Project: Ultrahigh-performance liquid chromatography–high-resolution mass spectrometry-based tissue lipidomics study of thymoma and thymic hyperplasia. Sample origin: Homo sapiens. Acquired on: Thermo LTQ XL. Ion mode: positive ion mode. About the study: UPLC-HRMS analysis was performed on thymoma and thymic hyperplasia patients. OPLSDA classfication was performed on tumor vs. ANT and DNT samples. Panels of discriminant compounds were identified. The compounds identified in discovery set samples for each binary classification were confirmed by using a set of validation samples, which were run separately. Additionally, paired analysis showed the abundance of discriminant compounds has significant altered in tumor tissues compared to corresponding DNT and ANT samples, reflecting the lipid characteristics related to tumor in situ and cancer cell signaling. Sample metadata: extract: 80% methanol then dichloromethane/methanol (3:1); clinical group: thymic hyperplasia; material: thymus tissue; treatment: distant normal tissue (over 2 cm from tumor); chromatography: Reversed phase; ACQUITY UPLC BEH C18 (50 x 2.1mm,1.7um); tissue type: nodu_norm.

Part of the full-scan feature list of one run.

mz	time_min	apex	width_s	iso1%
614.179	0.75	1.7e4	5	-
635.157	0.75	1.5e4	11	-
676.232	0.75	1.0e4	5	-
286.275	0.75	1.0e4	8	-
569.523	0.75	8.6e3	5	-
214.253	0.77	5.8e4	5	-
301.142	0.77	5.8e4	5	-
449.287	0.77	5.1e4	5	-
461.285	0.77	3.0e4	5	-
232.206	0.77	2.7e4	5	-
417.261	0.77	1.8e4	5	-
633.175	0.77	1.3e4	6	-
726.572	0.77	1.3e4	5	-
706.217	0.77	1.3e4	5	63
373.235	0.77	1.3e4	6	-
714.534	0.77	1.2e4	6	-
242.284	0.77	1.0e4	5	-
814.623	0.77	9.8e3	5	-
770.598	0.77	9.5e3	5	-
328.357	0.77	9.3e3	5	-
650.976	0.77	9.3e3	5	-
695.004	0.77	7.4e3	4	-
405.261	0.78	5.6e4	5	34
619.163	0.78	4.9e4	14	18
205.086	0.78	4.4e4	5	-
324.217	0.78	3.1e4	5	-
332.331	0.78	1.8e4	12	-
672.489	0.78	1.6e4	6	57
259.191	0.78	1.6e4	5	-
636.166	0.78	1.5e4	8	-
370.332	0.78	1.5e4	7	-
516.388	0.78	1.2e4	5	-
772.577	0.78	1.1e4	5	-
638.518	0.78	9.6e3	4	-
383.279	0.78	9.1e3	6	-
438.341	0.78	7.9e3	4	-
357.261	0.78	7.8e3	4	-
664.161	0.80	6.5e4	11	47
232.174	0.80	5.8e4	5	-
321.149	0.80	5.6e4	5	-
354.337	0.80	5.5e4	5	16
377.209	0.80	4.7e4	5	28
606.448	0.80	4.2e4	5	13
472.362	0.80	3.8e4	5	30
361.235	0.80	2.5e4	5	-
628.463	0.80	2.0e4	5	75
423.306	0.80	1.9e4	21	-
654.131	0.80	1.7e4	10	-
494.322	0.80	1.6e4	6	-
606.950	0.80	1.3e4	5	40
312.254	0.80	1.3e4	13	-
335.279	0.80	1.2e4	5	-
272.296	0.80	1.1e4	9	-
372.311	0.80	1.1e4	6	-
392.316	0.80	1.1e4	5	-
372.347	0.80	1.0e4	10	-
542.425	0.80	9.9e3	4	-
799.327	0.80	9.5e3	4	-
404.355	0.80	9.3e3	5	-
498.399	0.80	9.1e3	6	-
678.476	0.80	9.0e3	4	-
562.424	0.81	5.6e4	5	59
291.254	0.81	4.9e4	5	-
584.436	0.81	4.0e4	5	66
281.296	0.81	4.0e4	5	-
198.247	0.81	2.8e4	5	-
371.363	0.81	2.6e4	9	-
530.287	0.81	2.5e4	5	-
650.474	0.81	2.1e4	5	-
284.295	0.81	1.8e4	6	-
329.209	0.81	1.6e4	5	-
313.235	0.81	1.5e4	5	-
634.453	0.81	1.4e4	4	-
398.362	0.81	1.3e4	6	-
369.347	0.81	1.2e4	12	-
276.233	0.81	1.2e4	8	-
1018.759	0.81	1.1e4	5	-
562.318	0.81	1.1e4	4	-
682.545	0.81	1.1e4	5	-
454.373	0.81	9.4e3	5	-
337.144	0.81	9.2e3	4	-
736.496	0.81	8.6e3	6	-
462.414	0.81	8.6e3	4	-
418.389	0.83	8.1e4	5	21
518.398	0.83	7.5e4	6	45
540.912	0.83	2.8e4	5	52
228.269	0.83	1.7e4	5	-
974.733	0.83	1.6e4	6	62
548.332	0.83	1.4e4	6	-
368.315	0.83	1.1e4	14	-
546.399	0.83	9.6e3	5	-
350.306	0.83	9.2e3	6	-
627.163	0.83	8.4e3	7	-
460.279	0.83	7.6e3	6	-
264.254	0.84	8.0e4	5	-
316.310	0.84	7.0e4	5	28
496.384	0.84	6.9e4	5	47
474.371	0.84	6.6e4	5	42
284.332	0.84	4.5e4	5	-
886.681	0.84	3.5e4	5	45
